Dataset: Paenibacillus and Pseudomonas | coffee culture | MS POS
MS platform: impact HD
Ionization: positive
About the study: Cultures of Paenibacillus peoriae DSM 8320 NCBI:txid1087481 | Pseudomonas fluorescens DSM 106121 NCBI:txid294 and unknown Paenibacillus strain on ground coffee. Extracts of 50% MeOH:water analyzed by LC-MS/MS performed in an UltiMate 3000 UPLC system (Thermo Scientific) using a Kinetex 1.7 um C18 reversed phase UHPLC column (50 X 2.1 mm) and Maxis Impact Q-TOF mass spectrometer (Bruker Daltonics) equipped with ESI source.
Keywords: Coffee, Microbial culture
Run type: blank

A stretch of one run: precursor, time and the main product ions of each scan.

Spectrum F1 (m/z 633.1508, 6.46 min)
Major	633.1501
Minor	631.4591 / 373.0841 / 361.0199 / 359.0525 / 359.0261 / 358.0573 / 357.0574 / 356.0558 / 355.0553 / 346.7744 / 301.0420 / 300.0458 / 299.0454 / 286.9889 / 284.8021 / 268.9732 / 227.0218 / 226.8532 / 226.0175 / 225.0318 / 224.0392 / 223.0363 / 195.0586 / 184.8592 / 107.9217 / 91.0109 / 72.9958

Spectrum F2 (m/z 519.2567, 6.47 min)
Major	519.2578 / 184.8565
Minor	517.3661 / 517.2949 / 419.2181 / 284.7951 / 195.0591 / 186.9643 / 182.8655 / 156.1039 / 134.9629

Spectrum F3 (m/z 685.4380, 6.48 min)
Major	685.4392 / 519.2518 / 184.8589
Minor	520.2621 / 346.7702 / 299.0007 / 284.7951 / 195.0588 / 185.8577

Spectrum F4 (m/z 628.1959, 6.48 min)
Major	371.0897 / 359.0153 / 357.0539 / 356.0573 / 355.0566 / 300.0439 / 299.0443 / 285.9922 / 284.9911 / 225.0179 / 224.0399 / 223.0384
Minor	430.0784 / 429.0787 / 373.0714 / 372.0925 / 361.0159 / 360.0154 / 301.0425 / 297.0667 / 286.9919 / 282.0336 / 281.0319 / 266.9762 / 226.0201 / 184.8592 / 149.0085 / 72.9935

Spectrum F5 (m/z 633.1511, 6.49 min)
Major	633.1511
Minor	373.0883 / 361.0159 / 360.0138 / 358.0558 / 357.0554 / 356.0603 / 355.0568 / 346.7760 / 301.0420 / 300.0440 / 299.0434 / 286.9880 / 284.9934 / 225.0300 / 224.0398 / 223.0387 / 195.0604 / 184.8593 / 72.9958

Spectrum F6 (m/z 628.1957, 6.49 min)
Major	371.0894 / 359.0154 / 357.0533 / 356.0577 / 355.0567 / 300.0441 / 299.0435 / 297.0644 / 284.9910 / 281.0302 / 225.0181 / 223.0378
Minor	430.0841 / 429.0836 / 373.0796 / 372.0919 / 361.0137 / 360.0146 / 358.0561 / 341.0034 / 301.0480 / 285.9926 / 266.9783 / 226.0186 / 224.0373 / 195.0607 / 167.0222 / 149.0088

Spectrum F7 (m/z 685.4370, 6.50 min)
Major	685.4370 / 519.2548
Minor	683.3438 / 633.1589 / 520.2587 / 346.7758 / 209.9142 / 197.0549 / 195.0587 / 184.8598

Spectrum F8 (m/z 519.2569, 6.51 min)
Major	519.2578 / 184.8591
Minor	517.3718 / 346.7775 / 134.9654 / 104.9475

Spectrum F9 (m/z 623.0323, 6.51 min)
Major	623.0317 / 620.0968 / 558.0132 / 540.0028 / 477.9838 / 475.9861 / 455.9867 / 413.9650 / 393.9594 / 371.0905 / 359.0155 / 355.0558 / 299.0432 / 284.9898 / 281.0338 / 225.0181 / 223.0380 / 195.0580 / 184.8577
Minor	621.0979 / 541.0061 / 429.0796 / 373.0706 / 353.9471 / 297.0645 / 284.7956 / 149.0090 / 72.9921

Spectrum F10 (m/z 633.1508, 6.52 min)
Major	633.1511
Minor	373.0894 / 372.0916 / 362.0128 / 361.0143 / 359.0555 / 359.0142 / 358.0536 / 357.0540 / 356.0567 / 355.0558 / 302.0452 / 301.0427 / 300.0444 / 299.0463 / 286.9894 / 285.9933 / 284.9913 / 227.0150 / 226.0183 / 225.0340 / 224.0402 / 223.0381

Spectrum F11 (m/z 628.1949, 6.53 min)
Major	371.0894 / 359.0161 / 357.0555 / 356.0581 / 355.0574 / 300.0452 / 299.0437 / 284.9911 / 281.0317 / 225.0180 / 224.0389 / 223.0382
Minor	429.0807 / 373.0789 / 372.0907 / 361.0147 / 360.0160 / 341.0062 / 303.0022 / 301.0427 / 297.0646 / 286.9895 / 285.9913 / 266.9794 / 226.0193 / 167.0223 / 149.0097 / 72.9953

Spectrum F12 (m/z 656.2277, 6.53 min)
Major	615.1452 / 544.1155 / 543.1150 / 542.1207 / 541.1200 / 470.0931 / 469.0927 / 468.0962 / 467.0958 / 355.0569 / 285.0190 / 210.9922 / 136.9628
Minor	617.1333 / 616.1396 / 545.1064 / 471.0913 / 433.0666 / 393.0747 / 359.0237 / 357.0532 / 356.0635 / 228.9681 / 212.9892 / 195.0598 / 184.8582 / 149.0105 / 134.9630

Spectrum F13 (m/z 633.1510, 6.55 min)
Major	633.1505
Minor	373.0903 / 361.0137 / 360.0140 / 359.0541 / 359.0157 / 358.0579 / 357.0555 / 356.0581 / 355.0567 / 302.0432 / 301.0435 / 300.0444 / 299.0451 / 286.9884 / 285.9922 / 284.9915 / 283.0312 / 227.0158 / 225.0330 / 224.0409 / 223.0388 / 195.0594 / 184.8606 / 72.9960

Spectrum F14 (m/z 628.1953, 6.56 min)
Major	371.0891 / 359.0168 / 357.0561 / 356.0575 / 355.0567 / 300.0457 / 299.0445 / 284.9907 / 225.0195 / 224.0387 / 223.0386
Minor	430.0822 / 429.0792 / 373.0757 / 361.0106 / 360.0179 / 358.0532 / 341.0043 / 301.0436 / 297.0650 / 286.9879 / 285.9915 / 281.0299 / 266.9776 / 226.0177 / 167.0229 / 149.0088 / 72.9952

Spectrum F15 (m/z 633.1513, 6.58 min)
Major	633.1505
Minor	373.0935 / 372.0941 / 362.0196 / 361.0153 / 360.0169 / 359.0579 / 359.0240 / 358.0537 / 357.0564 / 356.0613 / 355.0575 / 346.7770 / 329.2284 / 301.0445 / 300.0439 / 299.0418 / 286.9897 / 285.9898 / 284.9924 / 227.0162 / 226.0163 / 225.0339 / 224.0403 / 223.0361 / 184.8590 / 167.0231 / 72.9951

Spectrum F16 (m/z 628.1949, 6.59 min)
Major	429.0787 / 371.0878 / 360.0171 / 359.0152 / 357.0553 / 356.0585 / 355.0565 / 300.0464 / 299.0446 / 285.9913 / 284.9910 / 281.0323 / 225.0177 / 224.0389 / 223.0385
Minor	445.1125 / 431.0844 / 373.0720 / 372.0908 / 361.0138 / 358.0573 / 341.0035 / 301.0420 / 297.0661 / 266.9790 / 167.0229 / 149.0102 / 91.0100

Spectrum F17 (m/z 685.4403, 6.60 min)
Major	685.4379
Minor	633.1496 / 520.2625 / 519.2650 / 446.7081 / 346.7796 / 228.9576 / 195.0569 / 184.8586 / 163.0052

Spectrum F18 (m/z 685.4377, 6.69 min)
Major	685.4388
Minor	683.3994 / 580.7988 / 519.2545 / 346.7765 / 284.8002 / 266.8666 / 195.0609 / 186.9673 / 184.8566

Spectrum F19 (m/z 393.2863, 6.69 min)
Major	393.2882 / 184.8594 / 149.9908 / 148.9878
Minor	391.1937 / 209.9199 / 195.0629 / 185.8587 / 166.9987 / 134.9627 / 104.9470

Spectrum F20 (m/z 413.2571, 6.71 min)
Major	413.2574 / 329.2238 / 301.1243 / 188.9886 / 184.8578 / 170.9725
Minor	330.2291 / 302.1259 / 255.0994 / 189.9905 / 185.8558 / 134.9658 / 123.0021 / 104.9452

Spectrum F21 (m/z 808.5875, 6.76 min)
Major	808.5894 / 806.5707 / 750.5159 / 749.5155 / 748.5008 / 747.4955 / 626.5152 / 625.5172 / 624.5035 / 623.5025 / 604.5303 / 603.5355 / 601.5161 / 184.8594 / 146.9455
Minor	805.5637 / 751.5270 / 602.5231 / 465.2305 / 346.7757 / 284.7947 / 263.2126 / 184.0421 / 120.9461 / 86.0478

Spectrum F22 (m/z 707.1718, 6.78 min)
Major	707.1722
Minor	664.4564 / 608.3954 / 607.3904 / 551.3270 / 495.2616 / 446.7092 / 431.0892 / 430.0810 / 373.0828 / 361.0170 / 359.0130 / 358.0584 / 357.0538 / 356.0619 / 355.0585 / 346.7746 / 301.0434 / 300.0434 / 299.0469 / 286.9847 / 284.9953 / 284.7973 / 225.0357 / 225.0168 / 224.0402 / 223.0392 / 184.8584

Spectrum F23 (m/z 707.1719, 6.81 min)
Major	707.1717
Minor	607.3942 / 431.0835 / 361.0139 / 360.0129 / 359.0174 / 358.0553 / 357.0555 / 356.0576 / 355.0556 / 301.0478 / 300.0454 / 299.0422 / 297.0666 / 286.9907 / 284.9917 / 225.0173 / 224.0406 / 223.0402 / 184.8606

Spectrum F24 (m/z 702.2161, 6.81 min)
Major	430.0854 / 429.0811 / 371.0891 / 360.0141 / 359.0154 / 357.0557 / 356.0588 / 355.0565 / 300.0435 / 299.0445 / 297.0632 / 284.9903 / 225.0176 / 224.0393 / 223.0390 / 167.0227 / 149.0091
Minor	445.1151 / 373.0880 / 372.0896 / 361.0126 / 341.0038 / 301.0429 / 285.9912 / 281.0300 / 266.9758 / 91.0098 / 72.9959

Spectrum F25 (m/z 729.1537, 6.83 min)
Major	687.4444 / 686.4423 / 685.4373 / 543.1191 / 542.1199 / 541.1203 / 469.0936 / 468.0966 / 467.0945 / 359.0415 / 285.0203
Minor	729.1634 / 726.1562 / 616.1428 / 615.1335 / 582.0645 / 581.0663 / 545.1158 / 544.1142 / 470.0897 / 393.0717 / 347.7751 / 346.7782 / 337.0950 / 286.0211 / 284.7974 / 210.9944 / 184.8594

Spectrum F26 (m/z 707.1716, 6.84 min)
Major	707.1717
Minor	431.0779 / 373.0862 / 361.0114 / 360.0161 / 359.0163 / 358.0587 / 357.0535 / 356.0559 / 355.0564 / 301.0405 / 300.0453 / 299.0447 / 286.9904 / 285.9919 / 284.9908 / 225.0321 / 224.0371 / 223.0373 / 184.8580

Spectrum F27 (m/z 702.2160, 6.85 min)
Major	430.0808 / 429.0804 / 371.0891 / 360.0161 / 359.0164 / 357.0546 / 356.0577 / 355.0566 / 300.0456 / 299.0443 / 284.9908 / 225.0184 / 223.0388
Minor	445.1144 / 431.0786 / 373.0738 / 372.0939 / 361.0133 / 358.0560 / 341.0031 / 301.0447 / 297.0640 / 285.9913 / 281.0312 / 266.9776 / 224.0391 / 167.0216 / 149.0098

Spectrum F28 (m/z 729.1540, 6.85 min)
Major	729.1564 / 687.4469 / 686.4391 / 685.4393 / 543.1187 / 542.1197 / 541.1176 / 470.0915 / 469.0946 / 468.0954 / 467.0942 / 359.0448 / 285.0193 / 210.9914
Minor	617.1411 / 615.1404 / 581.0753 / 544.1151 / 433.0695 / 393.0744 / 360.0469 / 355.0538 / 346.7709 / 287.0132 / 286.0225 / 184.8592 / 184.0423 / 136.9615

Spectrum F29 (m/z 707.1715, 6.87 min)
Major	707.1713
Minor	431.0770 / 373.0872 / 371.0876 / 361.0146 / 360.0165 / 359.0165 / 358.0553 / 357.0550 / 356.0580 / 355.0569 / 301.0445 / 300.0427 / 299.0427 / 286.9890 / 285.9915 / 284.9907 / 225.0336 / 224.0381 / 223.0393

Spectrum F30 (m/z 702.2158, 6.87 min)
Major	429.0805 / 372.0900 / 371.0895 / 360.0164 / 359.0157 / 357.0548 / 356.0568 / 355.0566 / 300.0453 / 299.0441 / 297.0648 / 284.9905 / 225.0177 / 223.0387
Minor	445.1125 / 430.0804 / 373.0786 / 361.0129 / 341.0030 / 301.0399 / 286.9879 / 285.9901 / 281.0321 / 266.9785 / 224.0391 / 167.0221 / 149.0089 / 72.9949

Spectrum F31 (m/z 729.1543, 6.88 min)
Major	729.1520 / 687.4472 / 686.4406 / 685.4382 / 544.1174 / 543.1164 / 542.1183 / 541.1177 / 469.0930 / 468.0946 / 467.0953 / 359.0466 / 285.0193 / 210.9921
Minor	690.1697 / 689.1582 / 616.1381 / 615.1366 / 470.0981 / 393.0690 / 360.0390 / 355.0533 / 299.0437 / 287.0219 / 286.0189 / 211.9911 / 184.8578 / 136.9630

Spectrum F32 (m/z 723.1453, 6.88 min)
Major	723.1443 / 686.4415 / 685.4388 / 541.1210 / 467.0927 / 184.8613
Minor	721.5383 / 721.3621 / 720.4993 / 703.4396 / 687.4426 / 359.0500 / 346.7780 / 324.7863 / 285.0198 / 266.8660 / 195.0599

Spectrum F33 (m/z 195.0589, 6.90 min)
Major	195.0590 / 138.0286 / 123.0025 / 110.0283
Minor	139.0320 / 108.9967 / 83.0111

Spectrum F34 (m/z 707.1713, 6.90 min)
Major	707.1714
Minor	607.3930 / 551.3323 / 431.0733 / 361.0152 / 360.0134 / 359.0170 / 358.0546 / 357.0565 / 356.0589 / 355.0564 / 301.0435 / 300.0442 / 299.0450 / 286.9851 / 284.9915 / 225.0376 / 225.0176 / 224.0392 / 223.0378 / 184.8571

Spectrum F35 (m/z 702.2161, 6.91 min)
Major	429.0797 / 371.0872 / 360.0158 / 359.0147 / 357.0560 / 356.0585 / 355.0564 / 301.0400 / 300.0467 / 299.0442 / 297.0637 / 285.9909 / 284.9902 / 281.0299 / 225.0196 / 224.0400 / 223.0390 / 167.0223
Minor	445.1100 / 430.0794 / 373.0714 / 372.0903 / 361.0124 / 341.0028 / 266.9803 / 226.0186 / 184.8590 / 72.9948

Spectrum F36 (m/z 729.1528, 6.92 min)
Major	687.4415 / 686.4419 / 685.4368 / 543.1145 / 541.1188 / 468.0968 / 467.0943 / 285.0191
Minor	729.1562 / 544.1152 / 542.1194 / 470.1006 / 469.0932 / 446.7050 / 359.0444 / 346.7798 / 286.0180 / 210.9922 / 184.8609 / 160.9875 / 136.9654 / 107.9224 / 104.9482

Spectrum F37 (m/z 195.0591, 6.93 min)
Major	195.0589 / 138.0288 / 123.0021 / 110.0285
Minor	139.0322 / 108.9966 / 83.0111

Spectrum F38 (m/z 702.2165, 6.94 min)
Major	430.0800 / 429.0805 / 371.0886 / 360.0168 / 359.0157 / 357.0527 / 356.0577 / 355.0566 / 300.0448 / 299.0438 / 297.0638 / 284.9899 / 281.0328 / 225.0183 / 224.0387 / 223.0376
Minor	445.1140 / 431.0765 / 373.0750 / 372.0899 / 361.0121 / 341.0031 / 301.0393 / 266.9813 / 226.0178 / 207.0039 / 167.0219 / 149.0106

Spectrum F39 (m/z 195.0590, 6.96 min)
Major	195.0591 / 138.0285 / 123.0022 / 110.0281
Minor	139.0312 / 108.9962 / 83.0112

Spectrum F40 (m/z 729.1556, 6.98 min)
Major	687.4424 / 686.4400 / 685.4391 / 467.0945
Minor	729.1508 / 543.1136 / 542.1124 / 541.1188 / 469.0995 / 468.0935 / 359.0414 / 346.7780 / 285.0211 / 284.7945 / 210.9906 / 184.8601

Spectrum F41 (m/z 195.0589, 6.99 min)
Major	195.0587 / 138.0284 / 123.0017 / 110.0281
Minor	139.0309 / 108.9957 / 83.0114

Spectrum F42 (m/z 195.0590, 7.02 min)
Major	195.0588 / 138.0286 / 123.0026 / 110.0279
Minor	139.0319 / 108.9961 / 83.0117

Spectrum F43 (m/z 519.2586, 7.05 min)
Major	519.2574 / 184.8585
Minor	517.4244 / 517.3809 / 517.3185 / 285.1247 / 224.8535 / 186.9614 / 186.8628 / 182.8619 / 134.9651 / 128.9134 / 104.9460

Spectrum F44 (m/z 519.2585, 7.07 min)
Major	519.2584 / 184.8580
Minor	517.4614 / 517.3773 / 459.3473 / 407.2238 / 237.0857 / 186.9644 / 185.8570 / 182.8652 / 134.9633 / 104.9485

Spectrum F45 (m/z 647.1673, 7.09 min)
Major	647.1693 / 284.7927 / 184.8585
Minor	645.5391 / 609.2973 / 587.5496 / 357.0504 / 356.0613 / 346.7739 / 337.0912 / 324.8310 / 284.9904 / 242.8231 / 239.0579 / 237.0562 / 186.9662 / 134.9654

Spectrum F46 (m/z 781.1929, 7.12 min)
Major	781.1937
Minor	723.4961 / 722.4804 / 721.4833 / 599.4985 / 598.4829 / 597.4866 / 577.5146 / 576.5139 / 575.5026 / 446.7065 / 429.0826 / 373.0843 / 360.0150 / 359.0143 / 358.0545 / 357.0534 / 356.0560 / 355.0557 / 346.7805 / 300.0450 / 299.0449 / 284.9920 / 223.0394 / 184.8584 / 184.0427 / 146.9470 / 86.0495

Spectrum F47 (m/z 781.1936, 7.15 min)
Major	781.1928
Minor	722.4860 / 721.4861 / 598.4890 / 597.4818 / 575.5009 / 431.0748 / 372.0899 / 371.0886 / 361.0145 / 360.0159 / 359.0139 / 357.0533 / 356.0581 / 355.0570 / 301.0421 / 300.0463 / 299.0446 / 223.0364 / 184.0439 / 146.9461

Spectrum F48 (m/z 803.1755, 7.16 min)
Major	543.1181 / 542.1185 / 541.1174 / 469.0941 / 468.0974 / 467.0958 / 360.0439 / 359.0445 / 285.0211 / 146.9459
Minor	803.1797 / 801.5870 / 747.4936 / 624.5069 / 623.5024 / 616.1377 / 615.1379 / 545.1191 / 544.1177 / 471.0838 / 470.0939 / 433.0674 / 377.0562 / 361.0429 / 287.0201 / 286.0181 / 210.9923 / 136.9622

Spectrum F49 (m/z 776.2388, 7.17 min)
Major	445.1113 / 429.0815 / 371.0897 / 360.0190 / 359.0161 / 357.0560 / 356.0563 / 355.0573 / 300.0465 / 299.0454 / 284.9909 / 281.0302 / 225.0154 / 223.0382 / 146.9447
Minor	721.4783 / 597.4861 / 430.0777 / 415.0269 / 373.0848 / 372.0884 / 361.0128 / 358.0569 / 341.0032 / 298.0675 / 297.0639 / 224.0419 / 72.9955

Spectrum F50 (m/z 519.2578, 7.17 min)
Major	519.2580 / 184.8587
Minor	517.4478 / 517.3804 / 517.2794 / 439.2215 / 323.1360 / 295.1298 / 160.9816 / 120.9474 / 107.9259 / 104.9472

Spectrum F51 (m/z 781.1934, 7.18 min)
Major	781.1932
Minor	721.4821 / 597.4854 / 575.4990 / 431.0812 / 430.0811 / 361.0150 / 360.0185 / 359.0193 / 357.0563 / 356.0563 / 355.0571 / 301.0434 / 300.0425 / 299.0442 / 284.9901 / 223.0372 / 184.0429 / 146.9454
